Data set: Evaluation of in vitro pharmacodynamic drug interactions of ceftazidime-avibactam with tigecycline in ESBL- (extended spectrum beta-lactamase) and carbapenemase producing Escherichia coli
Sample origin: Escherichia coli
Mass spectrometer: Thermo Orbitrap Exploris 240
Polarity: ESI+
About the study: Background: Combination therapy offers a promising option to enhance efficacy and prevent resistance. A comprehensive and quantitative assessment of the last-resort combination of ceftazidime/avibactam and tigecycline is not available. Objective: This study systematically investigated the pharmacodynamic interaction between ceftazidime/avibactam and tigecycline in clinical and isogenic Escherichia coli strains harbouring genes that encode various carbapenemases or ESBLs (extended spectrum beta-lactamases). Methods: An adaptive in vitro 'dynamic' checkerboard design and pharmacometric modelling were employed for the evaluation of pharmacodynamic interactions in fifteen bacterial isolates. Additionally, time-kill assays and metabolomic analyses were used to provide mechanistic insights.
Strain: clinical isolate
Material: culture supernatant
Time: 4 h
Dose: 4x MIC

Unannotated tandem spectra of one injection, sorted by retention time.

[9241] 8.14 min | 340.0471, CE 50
(62.6552 : 1339)
(70.0650 : 2544)
(85.8348 : 1306)
(110.0715 : 4556)
(149.3817 : 1137)
(181.1341 : 1394)
(228.3950 : 2781)
(228.4259 : 10000)

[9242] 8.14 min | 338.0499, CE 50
(55.5782 : 875)
(78.7748 : 934)
(83.6109 : 865)
(84.0809 : 1759)
(124.0282 : 940)
(179.7071 : 894)
(228.4091 : 10000)
(228.4398 : 1666)

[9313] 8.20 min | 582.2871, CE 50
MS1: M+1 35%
(70.0652 : 10000)
(114.0222 : 3826)
(119.8558 : 3462)
(330.9274 : 3455)

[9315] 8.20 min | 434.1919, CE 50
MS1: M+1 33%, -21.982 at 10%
(71.4315 : 674)
(88.5594 : 803)
(100.7374 : 639)
(158.2663 : 617)
(228.4178 : 10000)
(265.0173 : 637)
(379.1619 : 599)

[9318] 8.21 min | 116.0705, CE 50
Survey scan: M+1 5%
(70.0650 : 10000)
(116.0705 : 1981)

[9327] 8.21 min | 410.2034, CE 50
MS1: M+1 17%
(52.0966 : 953)
(61.5420 : 848)
(61.8059 : 826)
(80.9477 : 6475)
(90.9768 : 3081)
(164.3363 : 969)
(195.4603 : 828)
(228.4178 : 10000)

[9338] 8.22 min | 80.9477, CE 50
(80.9477 : 10000)

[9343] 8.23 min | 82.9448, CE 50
(49.5281 : 309)
(55.2785 : 296)
(60.2312 : 366)
(72.1710 : 267)
(72.4041 : 302)
(82.9448 : 10000)

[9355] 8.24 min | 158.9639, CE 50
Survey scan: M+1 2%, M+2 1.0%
(90.9766 : 10000)

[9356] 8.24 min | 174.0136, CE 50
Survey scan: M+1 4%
(47.2743 : 3191)
(47.9247 : 3274)
(63.2277 : 3206)
(68.7796 : 3254)
(69.5796 : 3291)
(145.6250 : 2844)
(172.3312 : 3203)
(174.0146 : 10000)

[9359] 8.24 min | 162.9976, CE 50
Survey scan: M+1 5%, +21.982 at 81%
(42.5880 : 1161)
(51.6217 : 1211)
(53.0434 : 1135)
(62.9816 : 10000)
(162.9984 : 1820)

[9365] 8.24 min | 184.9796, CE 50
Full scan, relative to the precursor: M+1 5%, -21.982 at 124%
(45.5518 : 1906)
(60.2295 : 2085)
(62.9816 : 10000)
(76.1644 : 1991)
(184.9792 : 9165)

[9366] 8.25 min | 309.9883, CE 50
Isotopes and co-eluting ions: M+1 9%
(85.1188 : 381)
(90.9767 : 836)
(174.0137 : 10000)
(195.9950 : 2430)

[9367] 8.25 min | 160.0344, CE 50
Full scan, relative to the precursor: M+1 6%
(65.0175 : 692)
(75.4234 : 746)
(91.9799 : 886)
(98.2621 : 637)
(160.0345 : 10000)

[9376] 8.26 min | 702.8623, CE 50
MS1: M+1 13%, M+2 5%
(90.9766 : 10000)
(158.9641 : 4463)
(226.9516 : 8164)

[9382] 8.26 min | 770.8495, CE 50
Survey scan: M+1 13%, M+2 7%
(90.9766 : 9448)
(158.9641 : 5010)
(201.1373 : 223)
(214.1838 : 223)
(226.9517 : 10000)
(227.7987 : 201)
(362.9289 : 363)
(374.2543 : 249)
(576.4467 : 269)

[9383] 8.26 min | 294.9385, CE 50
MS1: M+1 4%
(65.2605 : 501)
(90.9766 : 10000)
(97.9552 : 550)
(121.1806 : 510)
(158.9639 : 820)
(228.4015 : 1841)
(228.4341 : 2191)

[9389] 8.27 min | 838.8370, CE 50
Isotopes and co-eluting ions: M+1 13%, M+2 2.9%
(90.9765 : 6548)
(116.0911 : 201)
(158.9639 : 3826)
(226.9515 : 10000)
(294.9394 : 274)
(362.9278 : 871)
(425.3859 : 218)
(485.2044 : 221)
(569.1282 : 220)
(792.2053 : 273)

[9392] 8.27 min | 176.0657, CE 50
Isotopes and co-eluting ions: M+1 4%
(61.7978 : 2408)
(132.9714 : 2218)
(176.0656 : 10000)

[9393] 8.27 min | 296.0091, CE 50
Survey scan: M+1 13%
(52.8941 : 396)
(57.5510 : 364)
(64.8588 : 392)
(69.5818 : 423)
(85.7403 : 385)
(93.2837 : 428)
(133.5031 : 428)
(139.9306 : 418)
(160.0345 : 10000)
(228.3985 : 3367)
(228.4312 : 5630)

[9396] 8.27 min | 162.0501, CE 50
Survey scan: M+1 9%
(42.9966 : 2283)
(47.9888 : 2163)
(159.2048 : 2317)
(162.0502 : 10000)

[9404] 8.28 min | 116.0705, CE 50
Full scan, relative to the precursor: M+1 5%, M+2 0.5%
(70.0651 : 10000)
(116.0706 : 2050)

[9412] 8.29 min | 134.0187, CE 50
(49.0833 : 10000)

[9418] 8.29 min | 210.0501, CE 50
(50.0865 : 2411)
(53.4924 : 2180)
(90.8693 : 2241)
(112.2609 : 2546)
(197.0284 : 2433)
(210.0511 : 10000)

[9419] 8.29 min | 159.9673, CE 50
(58.0656 : 8871)
(60.9358 : 8529)
(91.9801 : 10000)

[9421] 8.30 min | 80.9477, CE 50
(46.6726 : 128)
(51.9374 : 121)
(80.9478 : 10000)

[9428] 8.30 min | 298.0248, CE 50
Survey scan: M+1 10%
(117.8445 : 1354)
(124.8904 : 1327)
(162.0501 : 10000)
(190.9036 : 1368)

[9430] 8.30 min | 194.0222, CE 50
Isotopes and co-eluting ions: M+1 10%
(46.4651 : 5791)
(94.3848 : 6738)
(98.9165 : 6499)
(105.4902 : 6338)
(142.0959 : 6255)
(194.0232 : 10000)

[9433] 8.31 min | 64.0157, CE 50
(43.3638 : 9014)
(54.7526 : 10000)

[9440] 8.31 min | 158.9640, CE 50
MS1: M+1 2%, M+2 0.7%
(90.9766 : 10000)

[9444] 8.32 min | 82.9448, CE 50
(45.4502 : 336)
(47.4530 : 376)
(48.5464 : 360)
(69.3043 : 371)
(82.9448 : 10000)

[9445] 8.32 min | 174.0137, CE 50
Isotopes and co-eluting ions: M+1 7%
(40.5394 : 6528)
(46.2317 : 5723)
(68.1557 : 7310)
(82.7522 : 5996)
(174.0145 : 10000)

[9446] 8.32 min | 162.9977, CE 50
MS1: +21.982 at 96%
(42.0808 : 3906)
(49.7790 : 4729)
(50.7285 : 4216)
(62.9816 : 10000)
(160.4615 : 3677)

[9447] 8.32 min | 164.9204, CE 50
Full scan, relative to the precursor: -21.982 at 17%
(58.9231 : 2769)
(95.0492 : 7358)
(119.0486 : 5063)
(123.0444 : 8169)
(164.9203 : 10000)

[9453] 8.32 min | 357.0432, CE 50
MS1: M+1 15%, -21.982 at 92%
(62.9818 : 3218)
(84.0807 : 4448)
(139.8890 : 959)
(145.0117 : 1075)
(158.0189 : 10000)
(168.0002 : 1050)
(186.0119 : 1849)
(211.9899 : 1292)
(228.8466 : 998)
(262.7328 : 1337)
(277.2882 : 1083)

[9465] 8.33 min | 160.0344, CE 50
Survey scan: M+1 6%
(61.8946 : 665)
(91.0889 : 710)
(139.0355 : 664)
(147.0274 : 673)
(160.0344 : 10000)

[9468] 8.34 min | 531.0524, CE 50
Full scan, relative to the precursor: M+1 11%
(62.9818 : 3477)
(80.9478 : 8721)
(82.9451 : 8550)
(177.1729 : 1801)
(195.9943 : 2859)
(327.0913 : 10000)
(395.0794 : 1895)
(412.4209 : 1733)

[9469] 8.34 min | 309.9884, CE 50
(71.6188 : 1243)
(75.6295 : 1185)
(84.7094 : 1276)
(96.9997 : 1382)
(128.8162 : 1224)
(174.0136 : 6567)
(184.6691 : 1274)
(195.9970 : 1876)
(228.3994 : 6567)
(228.4318 : 10000)

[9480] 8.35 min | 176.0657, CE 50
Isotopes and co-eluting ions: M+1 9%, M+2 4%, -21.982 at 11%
(40.7415 : 2810)
(43.4331 : 2729)
(45.0108 : 2837)
(53.8331 : 2474)
(54.6710 : 2905)
(83.4830 : 2954)
(97.2381 : 2886)
(142.9560 : 2800)
(176.0660 : 10000)

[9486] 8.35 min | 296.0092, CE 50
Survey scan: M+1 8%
(67.9320 : 1620)
(139.0332 : 1692)
(160.0340 : 10000)
(186.2065 : 1881)

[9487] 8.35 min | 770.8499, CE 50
(80.9476 : 10000)
(81.8736 : 1287)
(216.9233 : 2229)
(256.8254 : 1489)

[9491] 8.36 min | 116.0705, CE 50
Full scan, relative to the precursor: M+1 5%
(70.0651 : 10000)
(116.0705 : 2064)

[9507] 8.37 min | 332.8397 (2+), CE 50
(80.9477 : 8901)
(81.1705 : 723)
(91.0541 : 10000)
(97.8855 : 743)
(170.0096 : 712)
(183.5348 : 671)
(185.4211 : 638)
(228.4258 : 2598)
(240.2686 : 1913)
(284.8636 : 809)
(300.0154 : 696)
(586.6554 : 696)

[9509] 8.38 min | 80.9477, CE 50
(43.3724 : 114)
(44.7228 : 120)
(55.9271 : 107)
(58.3640 : 116)
(78.3574 : 124)
(80.9477 : 10000)

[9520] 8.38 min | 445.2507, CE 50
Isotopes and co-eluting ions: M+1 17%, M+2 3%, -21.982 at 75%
(62.9818 : 2472)
(80.9475 : 1416)
(82.9450 : 3025)
(175.0819 : 1716)
(176.0664 : 5176)
(264.1808 : 1387)
(272.1355 : 2075)
(327.0888 : 2131)
(445.2509 : 10000)

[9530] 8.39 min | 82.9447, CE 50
(59.2494 : 201)
(82.9448 : 10000)

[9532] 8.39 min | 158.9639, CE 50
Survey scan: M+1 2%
(46.2159 : 536)
(47.3211 : 552)
(49.5330 : 655)
(59.1688 : 654)
(65.7431 : 518)
(67.7393 : 686)
(72.6531 : 553)
(90.9766 : 10000)
(114.6778 : 558)
(129.7186 : 582)
(147.2525 : 571)

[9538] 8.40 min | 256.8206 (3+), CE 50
(80.9478 : 10000)
(81.9241 : 427)
(82.9447 : 3479)
(98.0606 : 555)
(98.0965 : 2186)
(228.4243 : 4526)
(362.4539 : 317)
(481.3081 : 363)
(588.8835 : 411)
(632.2490 : 340)

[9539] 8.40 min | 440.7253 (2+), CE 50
(98.0729 : 799)
(108.3689 : 799)
(125.1815 : 951)
(161.0513 : 920)
(196.8655 : 1077)
(228.3976 : 3789)
(228.4295 : 10000)
(245.1143 : 1009)
(400.1075 : 991)
(798.0599 : 892)

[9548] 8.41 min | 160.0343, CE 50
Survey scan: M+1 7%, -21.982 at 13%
(60.9285 : 1697)
(65.0843 : 1464)
(97.8603 : 1489)
(160.0343 : 10000)

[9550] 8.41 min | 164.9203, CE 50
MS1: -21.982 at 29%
(95.0495 : 8955)
(119.0500 : 3958)
(123.0441 : 8672)
(164.9208 : 10000)

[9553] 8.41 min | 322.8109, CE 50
(69.1269 : 1227)
(79.6850 : 1403)
(80.9478 : 9902)
(106.7451 : 1555)
(153.0206 : 1497)
(202.1964 : 1543)
(228.4167 : 10000)

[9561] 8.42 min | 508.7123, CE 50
(63.8458 : 1202)
(76.1111 : 1288)
(80.9478 : 10000)
(82.9449 : 2019)
(84.1219 : 1235)
(88.3699 : 1274)
(102.2823 : 1558)
(199.6316 : 1400)
(228.3855 : 2003)
(228.4016 : 2642)
(228.4375 : 1776)
(228.4539 : 2329)

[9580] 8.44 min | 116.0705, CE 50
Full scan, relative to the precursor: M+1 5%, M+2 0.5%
(70.0651 : 10000)
(116.0705 : 2113)

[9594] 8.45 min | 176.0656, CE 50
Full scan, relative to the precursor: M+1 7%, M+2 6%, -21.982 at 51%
(41.5097 : 9375)
(94.3901 : 8979)
(150.9498 : 9907)
(157.1658 : 10000)

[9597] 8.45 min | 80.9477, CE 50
(41.2796 : 114)
(49.8062 : 122)
(55.8281 : 131)
(80.9478 : 10000)

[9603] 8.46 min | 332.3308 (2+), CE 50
(91.0542 : 10000)
(124.0053 : 331)
(132.1768 : 280)
(224.1054 : 316)
(228.4066 : 2705)
(228.4387 : 920)
(240.2682 : 2556)
(332.3308 : 5200)
(352.6054 : 287)
(469.8546 : 323)
(645.9196 : 378)

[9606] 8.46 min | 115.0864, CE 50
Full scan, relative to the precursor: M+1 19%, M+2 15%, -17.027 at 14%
(45.0439 : 215)
(45.7288 : 223)
(46.8676 : 213)
(51.8336 : 268)
(54.6660 : 234)
(67.6084 : 249)
(70.0650 : 10000)
(115.0867 : 784)

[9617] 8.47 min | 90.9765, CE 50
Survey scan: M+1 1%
(40.2032 : 9920)
(54.4195 : 10000)
(68.8449 : 8412)
(81.1135 : 9617)

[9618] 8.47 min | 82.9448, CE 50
(55.1319 : 467)
(57.1932 : 480)
(82.9448 : 10000)

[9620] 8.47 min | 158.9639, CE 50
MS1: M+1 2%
(40.9879 : 1116)
(41.2516 : 1062)
(47.1707 : 1030)
(50.1600 : 1204)
(62.2039 : 1087)
(90.9765 : 10000)
(138.9571 : 1149)

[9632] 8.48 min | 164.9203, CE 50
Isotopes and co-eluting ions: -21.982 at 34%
(85.8757 : 1439)
(95.0493 : 6504)
(119.0492 : 3027)
(123.0436 : 7178)
(164.9202 : 10000)

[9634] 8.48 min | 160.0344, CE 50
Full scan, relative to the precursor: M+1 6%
(41.9982 : 3142)
(42.6726 : 2986)
(60.1985 : 3186)
(70.1983 : 3369)
(93.4632 : 3804)
(114.1283 : 5063)
(138.7031 : 3591)
(147.3182 : 2993)
(156.3459 : 3469)
(160.0348 : 10000)

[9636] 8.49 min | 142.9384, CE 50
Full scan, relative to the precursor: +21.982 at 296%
(41.1600 : 9175)
(41.4918 : 8154)
(72.0807 : 8809)
(86.0966 : 9370)
(90.5972 : 10000)
(92.2672 : 9287)
(101.0317 : 9194)
(103.8033 : 8359)

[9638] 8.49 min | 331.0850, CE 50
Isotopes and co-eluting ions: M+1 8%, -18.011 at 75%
(62.9819 : 5137)
(70.0782 : 1187)
(116.9151 : 991)
(219.0726 : 2178)
(233.0877 : 6089)
(263.0975 : 10000)

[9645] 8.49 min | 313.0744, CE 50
(62.9816 : 10000)
(115.0943 : 1095)
(117.0035 : 2585)
(149.9562 : 1287)
(165.0992 : 1516)
(176.0659 : 2406)
(186.0518 : 1686)
(199.0563 : 1724)
(232.0798 : 4588)
(295.1194 : 1145)
(313.0785 : 2030)

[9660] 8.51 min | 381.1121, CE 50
(57.9499 : 1163)
(62.9818 : 3064)
(83.1140 : 1433)
(268.1631 : 2499)
(313.0762 : 3667)
(313.1256 : 10000)

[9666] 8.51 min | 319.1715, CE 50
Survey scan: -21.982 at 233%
(62.9818 : 2671)
(213.0253 : 2681)
(261.0476 : 2411)
(319.1727 : 10000)

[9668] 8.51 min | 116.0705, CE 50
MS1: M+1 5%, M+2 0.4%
(70.0650 : 10000)
(116.0705 : 2173)

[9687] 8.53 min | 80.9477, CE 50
(53.0463 : 1495)
(54.0337 : 1592)
(54.8924 : 1423)
(80.9478 : 10000)

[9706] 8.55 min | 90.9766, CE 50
(50.0503 : 10000)
(58.2753 : 9664)
(62.6188 : 8307)
(66.3714 : 9229)

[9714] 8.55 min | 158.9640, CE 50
(46.9984 : 8398)
(50.0592 : 7144)
(79.0436 : 7280)
(90.9766 : 10000)

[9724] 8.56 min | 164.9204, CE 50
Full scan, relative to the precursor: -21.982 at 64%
(91.0536 : 2098)
(95.0495 : 5029)
(119.0490 : 2981)
(123.0437 : 10000)
(164.9207 : 4817)

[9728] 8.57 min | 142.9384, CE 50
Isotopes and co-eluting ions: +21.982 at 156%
(72.0807 : 10000)
(77.9506 : 8604)
(86.0964 : 9951)
(129.9295 : 7695)

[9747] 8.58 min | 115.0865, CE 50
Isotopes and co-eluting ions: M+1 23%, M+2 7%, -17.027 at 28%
(70.0651 : 10000)
(115.0868 : 689)

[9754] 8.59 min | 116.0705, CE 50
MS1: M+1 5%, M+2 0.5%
(70.0650 : 10000)
(116.0706 : 2267)

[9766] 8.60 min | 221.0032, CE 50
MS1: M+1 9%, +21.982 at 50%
(62.9820 : 2600)
(84.0443 : 3369)
(86.0965 : 3308)
(110.0709 : 8721)
(110.9943 : 3318)
(132.9872 : 4539)
(148.0872 : 4780)
(175.1433 : 2568)
(176.0816 : 10000)

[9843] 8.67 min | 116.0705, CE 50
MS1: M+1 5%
(70.0651 : 10000)
(116.0706 : 2034)

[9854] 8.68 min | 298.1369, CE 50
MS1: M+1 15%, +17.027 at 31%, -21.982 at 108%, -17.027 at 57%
(77.0571 : 7300)
(84.0807 : 8145)
(110.0710 : 8247)
(117.9908 : 7114)
(298.1399 : 10000)

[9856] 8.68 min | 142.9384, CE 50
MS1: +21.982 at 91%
(70.0651 : 3870)
(71.0446 : 2666)
(72.0808 : 10000)
(76.0193 : 2844)
(86.0962 : 4121)

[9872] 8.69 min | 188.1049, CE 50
(70.0651 : 10000)
(71.0684 : 8813)

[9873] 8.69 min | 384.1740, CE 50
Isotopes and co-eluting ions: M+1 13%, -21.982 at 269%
(70.0651 : 8838)
(84.0810 : 4253)
(125.0710 : 6216)
(170.0425 : 3726)
(209.1289 : 10000)
(211.1070 : 3674)
(252.1688 : 3872)
(340.1511 : 3633)
(384.1772 : 5312)

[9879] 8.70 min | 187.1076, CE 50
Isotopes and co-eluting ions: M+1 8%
(70.0651 : 10000)
(187.1079 : 383)

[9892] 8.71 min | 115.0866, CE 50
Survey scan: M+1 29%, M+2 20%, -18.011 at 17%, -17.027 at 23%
(70.0651 : 10000)
(101.7714 : 216)
(115.0869 : 577)

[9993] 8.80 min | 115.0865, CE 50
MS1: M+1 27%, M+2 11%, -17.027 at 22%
(70.0651 : 10000)
(97.0765 : 259)
(115.0867 : 762)

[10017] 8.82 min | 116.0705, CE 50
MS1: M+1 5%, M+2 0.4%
(70.0650 : 10000)
(116.0705 : 2123)

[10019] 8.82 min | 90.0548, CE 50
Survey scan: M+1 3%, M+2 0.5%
(44.0494 : 10000)
(90.0548 : 539)

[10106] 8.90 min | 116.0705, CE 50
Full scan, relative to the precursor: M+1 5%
(70.0651 : 10000)
(116.0705 : 1992)

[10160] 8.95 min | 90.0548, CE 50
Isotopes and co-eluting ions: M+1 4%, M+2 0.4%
(44.0494 : 10000)
(90.0549 : 483)

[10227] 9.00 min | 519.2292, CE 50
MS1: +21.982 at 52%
(66.2475 : 2222)
(70.0656 : 2355)
(73.5641 : 2349)
(86.0963 : 2778)
(91.3254 : 2302)
(101.7868 : 2253)
(228.3642 : 3535)
(228.4276 : 10000)
(228.4489 : 2451)
(339.4716 : 2328)

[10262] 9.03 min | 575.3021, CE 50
(61.8964 : 6040)
(65.0541 : 6143)
(70.0653 : 10000)
(85.9103 : 5981)
(131.1068 : 5615)
(222.0884 : 7031)
(316.8408 : 6934)
